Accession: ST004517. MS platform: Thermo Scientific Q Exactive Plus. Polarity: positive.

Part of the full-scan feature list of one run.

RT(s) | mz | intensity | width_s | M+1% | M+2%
670 | 626.193 | 7.9e5 | 3 | - | -
670 | 619.182 | 7.4e5 | 3 | - | -
670 | 615.776 | 7.1e5 | 3 | - | -
670 | 612.571 | 7.1e5 | 3 | - | -
670 | 614.382 | 7.1e5 | 4 | - | -
670 | 622.587 | 6.9e5 | 3 | - | -
670 | 619.382 | 6.9e5 | 3 | - | -
670 | 625.791 | 5.9e5 | 3 | - | -
670 | 615.575 | 5.8e5 | 2 | - | -
670 | 524.666 | 5.5e5 | 3 | - | -
670 | 626.394 | 5.0e5 | 3 | - | -
670 | 618.981 | 4.6e5 | 2 | - | -
671 | 557.664 | 3.3e6 | 4 | 94 | -
671 | 638.202 | 1.7e6 | 3 | - | -
671 | 498.962 | 1.6e6 | 5 | 69 | -
671 | 638.403 | 1.5e6 | 3 | - | -
671 | 534.841 | 1.4e6 | 3 | - | -
671 | 551.988 | 1.2e6 | 4 | 79 | -
671 | 546.312 | 1.0e6 | 4 | 97 | -
671 | 540.637 | 9.9e5 | 4 | 95 | -
671 | 614.784 | 9.4e5 | 3 | - | -
671 | 614.583 | 9.2e5 | 4 | - | -
671 | 602.126 | 8.9e5 | 4 | - | -
671 | 534.674 | 8.7e5 | 3 | 129 | -
671 | 601.875 | 7.9e5 | 3 | 104 | -
671 | 624.581 | 7.7e5 | 4 | - | -
671 | 634.797 | 7.0e5 | 3 | - | -
671 | 487.611 | 6.5e5 | 5 | 86 | -
671 | 493.287 | 6.1e5 | 4 | 74 | -
671 | 631.392 | 5.7e5 | 3 | - | -
671 | 624.782 | 5.4e5 | 3 | - | -
671 | 715.387 | 5.4e5 | 4 | - | -
671 | 520.820 | 5.3e5 | 3 | - | -
671 | 827.478 | 4.9e5 | 4 | 96 | -
671 | 118.065 | 4.8e5 | 10 | - | -
671 | 715.638 | 4.6e5 | 5 | - | -
672 | 647.008 | 1.2e6 | 3 | - | -
672 | 638.002 | 1.1e6 | 4 | - | -
672 | 623.388 | 8.8e5 | 3 | - | -
672 | 591.318 | 6.5e5 | 8 | - | -
